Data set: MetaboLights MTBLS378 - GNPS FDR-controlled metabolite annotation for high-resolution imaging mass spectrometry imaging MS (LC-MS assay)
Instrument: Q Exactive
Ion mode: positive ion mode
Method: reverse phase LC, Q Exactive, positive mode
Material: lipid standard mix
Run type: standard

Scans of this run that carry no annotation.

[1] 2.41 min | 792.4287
[86.0970,13%];[125.0001,5%]
[184.0734,100%];[792.4304,27%]

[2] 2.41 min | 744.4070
[86.0970,16%];[125.0002,5%]
[146.9822,4%];[184.0733,100%]
[185.0773,4%];[335.2175,6%]
[561.3380,12%];[744.4031,47%]

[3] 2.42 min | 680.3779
[86.0970,13%];[104.1074,4%]
[125.0001,6%];[184.0733,100%]

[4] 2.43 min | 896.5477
[71.0269,5%];[86.0970,10%]
[125.0001,4%];[184.0734,100%]
[878.5388,3%];[896.5512,30%]

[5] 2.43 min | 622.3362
[71.0861,3%];[71.0902,16%]
[86.0970,13%];[125.0001,3%]
[184.0733,100%];[622.3350,34%]

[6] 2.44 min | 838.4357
[70.9897,19%];[86.0971,13%]
[184.0733,100%];[838.4472,20%]

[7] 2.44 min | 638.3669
[86.0970,11%];[124.9999,4%]
[184.0733,100%]

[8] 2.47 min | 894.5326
[86.0970,11%];[125.0002,4%]
[184.0733,100%];[894.5343,32%]

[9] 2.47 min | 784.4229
[86.0970,11%];[124.9999,4%]
[184.0733,100%];[784.4303,21%]

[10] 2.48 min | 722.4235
[86.0970,10%];[124.9999,4%]
[184.0734,100%];[722.4232,29%]

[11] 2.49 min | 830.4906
[86.0971,18%];[104.1075,3%]
[184.0733,100%];[185.0769,3%]
[629.4158,3%]

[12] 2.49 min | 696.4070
[86.0971,13%];[125.0002,6%]
[184.0734,100%];[185.0767,6%]
[696.4053,25%]

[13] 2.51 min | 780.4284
[86.0970,11%];[125.0002,3%]
[184.0734,100%];[780.4398,23%]

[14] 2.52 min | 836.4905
[86.0969,13%];[104.1073,3%]
[125.0001,3%];[184.0734,100%]

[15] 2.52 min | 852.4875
[86.0972,12%];[184.0734,100%]
[852.4913,21%]

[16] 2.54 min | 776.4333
[86.0970,12%];[125.0001,5%]
[184.0734,100%];[776.4341,26%]

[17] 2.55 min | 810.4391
[86.0970,11%];[125.0000,5%]
[184.0734,100%];[810.4446,22%]

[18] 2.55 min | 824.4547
[71.0470,5%];[86.0971,11%]
[125.0000,5%];[184.0734,100%]
[824.4553,25%]

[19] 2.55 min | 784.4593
[86.0970,11%];[124.9999,4%]
[184.0734,100%];[185.0771,4%]

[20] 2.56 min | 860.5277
[86.0970,14%];[125.0000,4%]
[184.0734,100%];[860.5303,24%]

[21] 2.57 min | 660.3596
[86.0969,16%];[184.0733,100%]
[660.3610,18%]

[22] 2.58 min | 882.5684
[86.0970,10%];[125.0000,5%]
[184.0734,100%];[185.0777,3%]
[882.5712,30%]

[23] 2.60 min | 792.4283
[86.0970,13%];[125.0000,5%]
[184.0734,100%];[792.4310,24%]

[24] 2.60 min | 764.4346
[86.0970,11%];[125.0000,5%]
[184.0734,100%];[764.4346,24%]

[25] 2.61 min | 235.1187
[57.0707,2%];[71.0499,4%]
[85.0656,9%];[110.0718,12%]
[113.0602,11%];[135.0810,16%]
[149.0603,13%];[165.0907,16%]
[175.1128,4%];[177.0923,3%]
[191.1079,3%];[207.1245,3%]
[218.1114,3%];[235.1181,100%]

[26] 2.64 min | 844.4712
[60.0816,3%];[86.0970,13%]
[125.0003,5%];[184.0734,100%]
[844.4702,37%]

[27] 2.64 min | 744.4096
[86.0970,18%];[125.0007,4%]
[146.9822,3%];[184.0734,100%]
[185.0774,4%];[335.2198,5%]
[561.3403,11%];[744.4045,47%]

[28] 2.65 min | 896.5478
[71.0143,4%];[86.0970,10%]
[124.9998,4%];[184.0734,100%]
[878.5354,3%];[896.5511,30%]

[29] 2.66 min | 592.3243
[86.0971,11%];[125.0002,5%]
[184.0734,100%];[592.3251,54%]

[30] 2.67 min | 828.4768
[86.0970,16%];[184.0733,100%]

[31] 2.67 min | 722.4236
[86.0970,11%];[124.9999,4%]
[184.0734,100%];[722.4231,30%]

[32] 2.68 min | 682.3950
[86.0970,12%];[184.0733,100%]
[682.3968,23%]

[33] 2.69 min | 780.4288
[86.0970,12%];[124.9998,4%]
[184.0734,100%];[780.4373,23%]

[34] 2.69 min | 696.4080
[86.0969,8%];[125.0009,4%]
[184.0734,100%]

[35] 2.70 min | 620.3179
[86.0970,11%];[125.0003,5%]
[184.0734,100%];[620.3177,32%]

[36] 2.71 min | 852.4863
[86.0971,9%];[125.0004,3%]
[184.0733,100%];[852.4902,20%]

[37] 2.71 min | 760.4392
[86.0971,15%];[125.0002,4%]
[184.0733,100%];[185.0773,14%]

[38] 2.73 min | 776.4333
[86.0970,12%];[125.0000,4%]
[184.0734,100%];[776.4337,29%]

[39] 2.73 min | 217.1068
[59.0240,5%];[66.9930,5%]
[89.0603,11%];[101.0604,7%]
[111.0441,43%];[129.0552,22%]
[155.0702,98%];[173.0809,100%]
[199.0970,9%];[217.1063,100%]

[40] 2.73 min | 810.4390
[86.0971,11%];[124.9998,4%]
[184.0734,100%];[810.4432,19%]

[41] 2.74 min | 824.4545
[86.0970,12%];[125.0003,4%]
[184.0733,100%];[824.4532,23%]

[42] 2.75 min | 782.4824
[86.0970,10%];[184.0733,100%]

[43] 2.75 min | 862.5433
[86.0970,12%];[125.0003,4%]
[184.0733,100%];[862.5420,27%]

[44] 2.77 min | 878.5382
[86.0970,10%];[125.0001,4%]
[184.0734,100%];[860.5233,3%]
[878.5380,34%]

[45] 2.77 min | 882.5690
[86.0970,12%];[125.0002,3%]
[184.0734,100%];[185.0768,4%]
[882.5707,34%]

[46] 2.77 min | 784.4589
[86.0970,12%];[184.0733,100%]
[185.0772,3%];[784.4625,19%]

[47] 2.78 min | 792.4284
[86.0970,11%];[125.0000,5%]
[184.0733,100%];[792.4318,26%]

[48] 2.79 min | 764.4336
[86.0970,11%];[125.0000,4%]
[184.0733,100%];[764.4354,21%]

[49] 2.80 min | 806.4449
[86.0971,12%];[124.9998,4%]
[184.0733,100%];[806.4434,19%]

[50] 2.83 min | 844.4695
[86.0970,11%];[104.1075,3%]
[125.0003,4%];[184.0734,100%]
[844.4708,27%]

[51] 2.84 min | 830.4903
[86.0971,15%];[184.0733,100%]
[629.4173,6%];[830.4926,22%]
